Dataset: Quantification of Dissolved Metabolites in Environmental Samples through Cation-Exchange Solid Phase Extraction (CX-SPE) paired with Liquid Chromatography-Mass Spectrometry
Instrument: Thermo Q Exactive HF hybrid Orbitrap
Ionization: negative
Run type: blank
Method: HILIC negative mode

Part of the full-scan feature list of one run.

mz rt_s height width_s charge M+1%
121.051 434 6.8e5 4 - -
145.051 434 5.1e5 8 1 8
133.051 434 4.0e5 4 - -
163.062 434 3.8e5 5 - -
118.040 434 3.4e5 5 - -
148.051 434 3.4e5 8 - -
130.040 442 3.5e5 7 - -
122.975 444 5.2e5 96 - -
256.087 445 4.1e5 32 - -
194.994 446 5.0e5 8 2 22
128.034 447 2.0e6 9 1 7
114.019 447 1.4e6 6 1 5
203.489 447 7.5e5 9 2 16
214.018 447 6.3e5 6 1 8
139.006 448 6.9e5 59 - -
193.050 455 7.9e5 17 1 9
83.024 457 1.5e6 36 - -
109.040 458 1.2e6 12 1 6
137.024 458 4.6e5 9 1 10
92.024 459 5.5e5 10 - -
65.013 459 5.5e5 11 - -
82.029 459 3.7e5 11 - -
136.051 459 3.7e5 6 - -
80.964 460 7.0e5 163 - -
93.034 460 3.5e5 17 1 6
172.991 466 4.2e6 10 1 6
228.034 470 7.0e5 14 1 9
100.985 470 3.9e5 174 - -
170.996 472 6.1e5 179 - -
75.008 477 7.6e5 58 - -
139.965 483 1.6e6 12 - -
96.959 483 1.1e6 12 - -
142.917 503 9.6e5 10 - -
140.919 504 8.9e5 10 - -
80.916 505 8.5e6 11 - -
78.918 505 6.9e6 11 - -
252.885 505 7.1e5 11 - -
254.882 505 7.0e5 11 - -
83.024 506 9.9e5 28 1 5
61.001 508 3.4e5 15 - -
83.024 517 8.7e5 10 - -
165.981 526 4.7e5 10 - -
167.997 527 1.0e6 9 1 3
166.054 531 3.0e7 607 1 5
106.040 531 8.4e6 5 1 4
107.035 531 7.0e6 3 1 4
132.056 531 3.0e6 3 - -
121.051 531 2.8e6 3 - -
145.051 531 1.8e6 4 - -
118.040 531 1.3e6 3 - -
171.067 531 1.3e6 3 - -
133.051 531 1.3e6 3 - -
131.036 531 1.3e6 3 - -
120.056 531 1.1e6 4 - -
157.051 531 1.1e6 3 - -
148.051 531 1.1e6 4 - -
159.067 531 9.8e5 3 - -
134.035 531 9.5e5 3 1 5
206.047 531 8.6e5 237 1 6
122.035 531 8.4e5 3 - -
130.040 531 8.1e5 4 - -
147.067 531 7.6e5 4 - -
90.009 531 7.5e5 4 - -
175.062 531 7.3e5 3 - -
96.959 531 7.0e5 3 - -
200.094 531 6.9e5 3 - -
377.143 531 5.8e5 10 1 17
173.083 531 5.7e5 3 - -
186.078 531 5.6e5 4 - -
189.078 531 5.5e5 3 - -
172.062 531 5.1e5 3 - -
92.024 531 4.7e5 6 - -
162.067 531 4.5e5 3 - -
146.072 531 4.5e5 3 - -
144.056 531 4.1e5 4 - -
198.078 531 3.8e5 4 - -
156.996 531 3.7e5 3 - -
225.090 531 3.5e5 3 - -
119.024 531 3.5e5 3 - -
248.974 532 2.3e7 37 1 2
61.987 532 9.9e6 4 - -
109.040 532 2.2e6 4 1 6
82.040 532 1.8e6 4 - -
83.024 532 1.5e6 7 1 4
91.029 532 1.1e6 5 - -
66.009 532 1.0e6 4 - -
163.062 532 9.3e5 4 - -
135.067 532 7.5e5 4 - -
136.051 532 7.4e5 4 - -
105.045 532 6.2e5 5 - -
150.067 532 5.7e5 4 - -
108.019 532 5.2e5 4 - -
179.057 532 4.8e5 4 - -
123.056 532 4.7e5 5 - -
81.045 532 4.6e5 5 - -
202.073 532 4.6e5 3 - -
95.024 532 4.1e5 4 - -
65.013 532 4.0e5 7 - -
177.078 532 3.8e5 4 - -
160.062 532 3.8e5 4 - -
68.013 532 3.8e5 6 - -
149.046 532 3.4e5 4 - -
61.987 537 3.8e6 20 - -
137.986 538 5.0e6 11 - -
172.958 549 3.4e6 49 - -
154.947 549 1.4e6 48 - -
173.957 549 3.4e5 46 - -
286.913 556 8.7e5 18 - -
187.097 557 9.6e5 22 1 12
88.003 560 1.1e6 8 - -
208.935 561 3.9e6 12 - -
209.934 561 4.1e5 11 - -
134.894 561 4.0e5 12 - -
246.058 562 1.9e6 11 1 8
210.932 562 1.6e6 12 - -
96.969 562 1.1e6 10 - -
92.927 562 6.9e5 9 - -
94.924 562 4.6e5 9 - -
196.065 564 6.2e5 11 1 7
241.011 564 4.7e5 10 1 9
98.966 564 4.4e5 11 - -
169.834 564 3.8e5 13 - -
132.867 564 3.5e5 15 - -
288.910 565 4.0e5 17 - -
65.013 572 5.9e5 8 - -
179.035 577 7.2e5 10 1 8
107.035 581 2.3e6 7 1 4
132.056 581 1.1e6 9 1 6
121.051 581 7.9e5 6 1 5
148.051 581 4.9e5 8 - -
171.067 581 4.5e5 8 1 12
136.051 581 4.2e5 7 - -
133.051 581 4.1e5 7 1 7
134.035 581 4.1e5 9 - -
130.040 581 4.0e5 9 - -
118.040 582 4.3e5 8 1 7
159.067 582 3.6e5 8 - -
154.947 595 1.7e6 34 - -
157.051 595 4.2e5 23 - -
83.024 604 1.4e6 77 - -
91.029 604 8.4e5 31 1 6
120.056 604 5.7e5 5 - -
131.036 604 5.4e5 5 - -
163.062 604 4.4e5 5 - -
61.987 605 2.6e6 234 - -
230.013 608 1.3e6 10 1 8
173.082 608 4.6e5 10 1 12
210.004 613 6.0e5 9 1 10
80.964 618 6.7e5 102 - -
61.001 618 4.2e5 32 - -
128.032 619 1.8e6 11 1 3
95.975 623 1.4e6 10 - -
226.011 633 5.3e5 11 1 9
129.018 634 9.5e5 15 1 6
83.024 645 1.3e6 20 - -
91.029 645 8.0e5 11 - -
130.040 645 4.4e5 18 - -
195.051 653 1.2e6 40 1 8
115.003 654 1.6e6 16 - -
71.013 654 3.4e5 18 - -
143.034 656 8.1e5 17 1 7
61.001 684 4.8e5 41 - -
292.892 686 5.0e5 13 - -
172.957 687 1.4e7 19 - -
154.947 687 5.5e6 19 - -
232.925 687 2.9e6 15 - -
95.979 687 2.9e6 24 - -
351.042 687 1.9e6 19 - -
174.954 687 9.5e5 16 - -
310.903 687 5.8e5 13 1 22
155.946 687 5.2e5 17 1 14
233.924 687 4.9e5 14 - -
286.913 687 4.8e5 17 - -
78.966 687 4.0e5 25 - -
194.940 687 3.6e5 21 - -
94.980 688 5.5e7 24 1 0
76.969 688 6.9e6 25 - -
173.957 688 1.5e6 17 1 14
77.969 688 5.0e5 21 - -
61.996 688 3.8e5 10 - -
121.029 694 1.6e6 17 1 7
165.019 695 4.5e6 17 1 8
83.024 695 1.2e6 24 - -
131.036 696 5.5e5 7 - -
83.024 727 1.6e6 41 - -
91.029 727 9.7e5 27 1 7
92.024 727 5.2e5 23 - -
65.013 727 5.0e5 21 - -
82.029 727 4.1e5 24 - -
229.018 734 9.6e5 20 1 9
111.970 736 5.1e5 10 - -
116.928 741 5.8e5 6 - -
194.906 741 3.8e5 6 - -
131.036 743 4.0e5 8 - -
100.985 748 6.0e5 197 - -
389.127 760 3.5e5 12 - -
353.150 761 3.8e6 12 1 1
352.147 761 4.9e5 12 - -
131.036 765 5.9e5 8 1 8
122.035 765 3.6e5 8 - -
147.029 767 5.4e5 41 - -
121.044 768 8.5e6 10 1 4
117.018 768 6.0e5 14 1 6
77.054 768 5.5e5 11 - -
171.016 770 6.9e5 12 1 4
154.947 774 1.1e6 94 - -
116.928 777 4.3e5 5 - -
96.959 781 3.8e5 60 - -
103.003 798 6.8e5 13 1 3
131.036 800 6.2e5 10 1 6
120.056 800 5.4e5 22 - -
105.045 800 5.0e5 18 - -
122.035 800 3.7e5 15 - -
188.939 802 3.5e5 174 - -
165.019 807 1.1e6 28 - -
100.985 811 6.1e5 262 - -
95.979 813 7.1e5 11 - -
133.013 814 2.5e6 28 1 4
162.960 814 5.2e5 163 - -
228.932 820 5.8e5 154 - -
95.979 824 6.7e5 5 - -
122.967 830 3.5e5 269 - -
95.979 835 6.8e5 77 - -
61.987 853 1.6e6 58 - -
80.964 856 5.4e5 488 - -
120.056 858 4.1e5 55 - -
65.013 862 6.7e5 5 - -
68.013 862 4.1e5 25 - -
106.040 863 7.0e6 27 1 5
107.035 863 2.6e6 13 1 3
132.056 863 1.4e6 14 1 8
91.029 863 1.1e6 17 - -
145.051 863 1.0e6 5 1 6
131.036 863 7.9e5 6 1 9
148.051 863 6.4e5 9 - -
92.024 863 6.3e5 16 - -
118.040 863 6.1e5 9 - -
105.045 863 5.9e5 12 - -
130.040 863 5.6e5 10 1 4
163.062 863 5.5e5 17 1 10
136.051 863 5.2e5 18 - -
171.067 863 5.2e5 10 1 9
134.035 863 5.1e5 14 - -
90.009 863 4.9e5 4 - -
157.051 863 4.8e5 10 1 13
122.035 863 4.8e5 3 - -
133.051 863 4.8e5 6 - -
159.067 863 4.2e5 6 - -
186.078 863 3.7e5 9 - -
175.062 863 3.7e5 6 - -
99.989 867 3.1e6 12 1 1
200.986 868 1.6e7 12 1 7
155.988 868 1.6e6 12 1 5
222.968 868 4.5e5 13 1 7
88.987 885 6.9e6 18 1 2
288.950 885 3.6e5 19 - -
216.909 894 1.2e6 15 - -
138.970 895 7.8e6 9 1 2
79.956 895 7.4e5 10 - -
61.001 897 4.9e5 46 - -
61.996 897 4.0e5 8 - -
96.959 898 6.9e7 11 1 0
194.927 898 6.0e6 10 - -
118.941 898 2.6e6 16 - -
174.937 898 1.2e6 7 - -
97.958 898 5.1e5 12 - -
196.923 898 4.9e5 10 - -
61.987 899 1.2e6 7 - -
252.915 899 9.4e5 12 - -
270.926 902 3.8e5 12 - -
95.979 906 6.4e5 61 - -
158.934 907 3.6e5 60 - -
122.035 908 3.7e5 22 - -
61.987 910 1.3e6 17 - -
154.947 921 4.5e5 72 - -
105.045 926 4.2e5 32 - -
172.958 928 1.2e6 85 - -
61.987 929 1.2e6 6 - -
136.051 931 4.7e5 52 - -
122.035 931 4.3e5 13 - -
96.976 946 3.8e5 9 - -
61.987 950 1.3e6 6 - -
122.035 965 4.9e5 26 - -
96.976 967 3.9e5 19 - -
91.029 969 9.0e5 70 - -
95.979 969 5.2e5 326 - -
105.045 969 4.3e5 15 - -
122.035 970 3.8e5 7 1 6
96.976 973 3.6e5 35 - -
122.035 977 3.8e5 6 - -
135.944 980 8.9e5 76 - -
137.940 980 3.4e5 73 - -
61.987 982 1.4e6 13 - -
122.035 987 4.1e5 9 - -
61.987 990 1.2e6 6 - -
61.987 995 1.2e6 6 - -
122.035 996 4.1e5 15 - -
61.987 1004 1.2e6 52 - -
91.029 1012 9.5e5 18 - -
66.009 1018 3.5e5 15 - -
92.024 1019 5.8e5 122 - -
116.928 1034 2.8e6 14 - -
194.906 1034 1.2e6 14 - -
91.029 1037 9.0e5 36 - -
122.035 1037 4.9e5 37 - -
105.045 1037 4.6e5 63 - -
122.035 1047 3.8e5 4 - -
91.029 1056 8.5e5 8 1 7
105.045 1057 4.3e5 24 - -
61.987 1060 1.1e6 11 - -
120.056 1065 5.3e5 110 - -
121.051 1065 5.2e5 49 - -
122.035 1065 5.0e5 27 - -
105.045 1065 4.5e5 75 - -
107.024 1065 3.5e5 88 - -
122.035 1085 4.2e5 13 - -
61.987 1087 1.1e6 20 - -
61.987 1102 1.1e6 17 - -
61.987 1119 1.2e6 19 - -
66.009 1124 3.9e5 6 - -
61.987 1131 1.1e6 5 - -
61.987 1141 1.3e6 9 - -
91.029 1144 1.0e6 97 - -
65.013 1144 8.6e5 7 - -
122.035 1144 6.1e5 15 - -
120.056 1144 5.1e5 54 - -
105.045 1144 4.2e5 8 - -
124.051 1144 3.4e5 33 - -
61.987 1151 1.3e6 14 - -
122.035 1162 6.2e5 29 - -
61.987 1163 1.1e6 9 - -
91.029 1172 9.7e5 19 - -
91.029 1179 1.2e6 6 - -
122.035 1179 8.4e5 13 - -
81.045 1179 6.3e5 39 - -
120.056 1179 6.2e5 21 - -
105.045 1179 5.6e5 9 - -
66.009 1179 5.2e5 6 - -
95.024 1179 4.8e5 73 - -
61.987 1180 1.2e6 32 - -
91.029 1205 1.1e6 38 - -
61.987 1215 1.2e6 16 - -
61.001 1217 3.6e5 6 - -
61.987 1226 1.0e6 8 - -
106.040 1236 7.2e6 103 1 5
109.040 1236 2.5e6 102 1 5
107.035 1236 2.5e6 103 - -
132.056 1236 1.4e6 103 - -
91.029 1236 1.4e6 47 - -
145.051 1236 1.1e6 68 1 10
148.051 1236 9.0e5 68 - -
136.051 1236 8.7e5 72 1 8
131.035 1236 7.8e5 30 - -
163.062 1236 7.6e5 102 1 8
134.035 1236 7.5e5 44 - -
120.056 1236 7.0e5 98 - -
82.029 1236 6.8e5 93 - -
121.051 1236 6.6e5 78 - -
105.045 1236 6.3e5 110 - -
118.040 1236 6.1e5 68 1 7
82.040 1236 5.4e5 139 - -
130.040 1236 5.3e5 34 1 9
150.067 1236 4.8e5 102 - -
171.067 1236 4.7e5 30 - -
157.051 1236 4.6e5 33 1 10
98.024 1236 4.6e5 118 - -
175.062 1236 4.5e5 72 - -
110.035 1236 4.5e5 90 - -
123.055 1236 4.4e5 139 1 10
159.067 1236 4.4e5 73 - -
133.051 1236 4.3e5 95 1 9
124.051 1236 4.1e5 49 - -
162.067 1236 3.6e5 55 - -
189.078 1236 3.5e5 22 - -
147.067 1236 3.5e5 29 - -
149.046 1236 3.4e5 50 - -
66.009 1237 7.1e5 6 - -
61.987 1238 1.1e6 9 - -
61.987 1248 1.1e6 14 - -
228.932 1249 6.2e5 237 - -
61.001 1250 3.8e5 51 - -
122.967 1250 3.7e5 386 - -
100.985 1254 6.7e5 268 - -
124.051 1263 3.6e5 17 - -
61.987 1265 1.1e6 7 - -
61.987 1271 1.1e6 5 - -
162.960 1275 6.1e5 357 - -
135.944 1275 5.0e5 106 - -
82.040 1277 4.9e5 23 - -
98.024 1278 4.5e5 25 - -
91.029 1281 1.4e6 24 - -
134.035 1281 7.4e5 23 - -
121.051 1281 6.5e5 25 - -
81.045 1281 5.5e5 26 - -
121.040 1281 4.0e5 38 1 9
124.051 1281 4.0e5 26 - -
